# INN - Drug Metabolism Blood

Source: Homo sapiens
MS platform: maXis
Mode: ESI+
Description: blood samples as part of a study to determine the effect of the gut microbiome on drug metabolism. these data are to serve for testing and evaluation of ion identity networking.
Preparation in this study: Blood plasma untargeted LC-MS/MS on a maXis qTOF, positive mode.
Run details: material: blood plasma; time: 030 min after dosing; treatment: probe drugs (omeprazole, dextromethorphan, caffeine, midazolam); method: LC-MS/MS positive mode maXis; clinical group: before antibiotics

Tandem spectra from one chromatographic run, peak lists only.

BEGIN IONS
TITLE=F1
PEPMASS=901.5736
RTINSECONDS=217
120.082 21
126.056 14
217.088 8
274.092 15
371.186 8
417.203 8
451.228 8
836.375 8
850.527 8
856.035 16
856.840 9
857.129 10
865.036 11
872.769 11
873.923 9
876.670 9
882.354 9
890.701 10
892.478 8
893.987 8
896.872 10
901.568 100
END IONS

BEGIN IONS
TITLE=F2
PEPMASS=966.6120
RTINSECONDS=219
86.096 22
120.080 100
138.055 61
147.077 37
201.127 33
204.089 56
217.082 26
248.126 31
274.092 30
288.157 26
347.186 24
366.144 30
416.214 50
612.294 27
702.344 22
894.513 31
894.920 23
909.592 29
951.150 22
951.959 30
952.725 23
960.753 21
END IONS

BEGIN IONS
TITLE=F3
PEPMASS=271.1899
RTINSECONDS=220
83.021 8
167.883 10
177.993 7
178.081 4
179.917 7
195.141 8
232.990 5
235.043 7
239.031 5
256.263 26
258.869 6
265.834 8
266.087 9
271.190 100
END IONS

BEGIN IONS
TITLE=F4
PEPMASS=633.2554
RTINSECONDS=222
89.062 10
177.158 6
194.096 6
228.218 7
242.201 6
262.115 7
269.195 6
270.137 9
283.108 7
299.133 37
317.112 8
328.099 7
365.145 7
427.153 11
429.174 10
430.171 10
448.143 8
497.227 6
503.259 5
515.222 12
585.222 7
633.256 100
END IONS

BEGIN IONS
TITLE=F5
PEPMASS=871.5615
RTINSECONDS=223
84.047 7
86.098 6
136.077 6
148.107 6
193.106 5
199.080 5
216.096 5
230.118 5
249.155 5
270.151 7
490.218 7
639.983 5
697.506 6
709.243 6
753.151 7
758.826 8
804.086 5
808.846 12
825.008 7
841.691 7
867.377 8
871.558 100
END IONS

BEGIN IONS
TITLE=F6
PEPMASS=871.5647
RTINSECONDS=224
86.097 14
87.101 9
120.082 27
219.152 6
373.210 7
400.226 8
585.311 6
704.184 7
798.971 8
801.923 7
806.467 6
827.674 13
834.930 6
840.484 6
858.351 7
858.986 9
859.263 6
859.529 8
860.734 7
861.168 7
863.647 6
871.557 100
END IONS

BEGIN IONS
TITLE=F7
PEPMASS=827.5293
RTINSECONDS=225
86.097 7
136.078 6
199.151 7
216.129 5
350.184 5
363.162 6
618.256 7
655.703 6
704.800 8
714.383 6
716.119 7
721.984 6
751.196 8
774.390 7
776.548 7
812.016 12
814.884 7
815.249 12
822.899 9
823.830 8
824.227 8
827.535 100
END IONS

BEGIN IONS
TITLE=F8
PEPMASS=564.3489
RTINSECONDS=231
89.063 9
99.066 6
103.078 22
133.087 9
140.101 7
147.105 19
150.938 6
152.042 6
177.117 7
180.105 8
193.014 8
213.146 9
252.161 8
333.154 6
385.110 7
433.341 7
482.725 7
499.954 8
506.765 6
526.235 7
532.013 9
564.346 100
END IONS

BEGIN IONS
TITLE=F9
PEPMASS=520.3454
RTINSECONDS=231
95.088 39
103.077 100
133.086 20
157.086 39
180.105 37
190.960 33
217.179 32
235.155 45
249.271 33
263.096 29
309.185 34
309.278 26
349.935 34
425.138 35
426.734 34
446.992 18
453.023 34
462.177 21
464.744 42
480.689 29
495.267 38
518.319 41
END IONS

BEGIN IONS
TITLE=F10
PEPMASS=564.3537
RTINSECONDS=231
91.066 7
147.103 7
217.083 7
229.144 8
252.164 7
258.963 8
260.171 9
273.229 7
310.189 9
370.120 6
375.114 6
384.114 6
418.262 5
454.811 7
465.830 7
517.312 6
526.333 5
549.377 6
559.822 6
561.356 5
561.831 7
564.351 100
END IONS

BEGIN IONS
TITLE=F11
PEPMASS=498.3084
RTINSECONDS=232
83.047 6
104.079 6
118.095 6
125.862 5
131.071 5
131.085 6
135.122 5
145.120 6
177.054 5
209.125 5
233.151 9
245.882 6
248.984 6
249.168 5
299.145 7
299.912 7
301.818 7
321.276 5
376.922 5
455.717 5
493.226 10
498.308 100
END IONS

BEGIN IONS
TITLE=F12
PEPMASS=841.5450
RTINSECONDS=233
129.105 5
146.094 5
159.095 6
173.135 5
285.090 7
461.250 6
515.196 5
637.362 5
671.660 6
693.577 7
706.662 6
766.459 6
771.373 10
797.598 5
809.528 7
810.060 5
810.121 6
810.367 8
827.069 5
835.518 5
839.997 5
841.548 100
END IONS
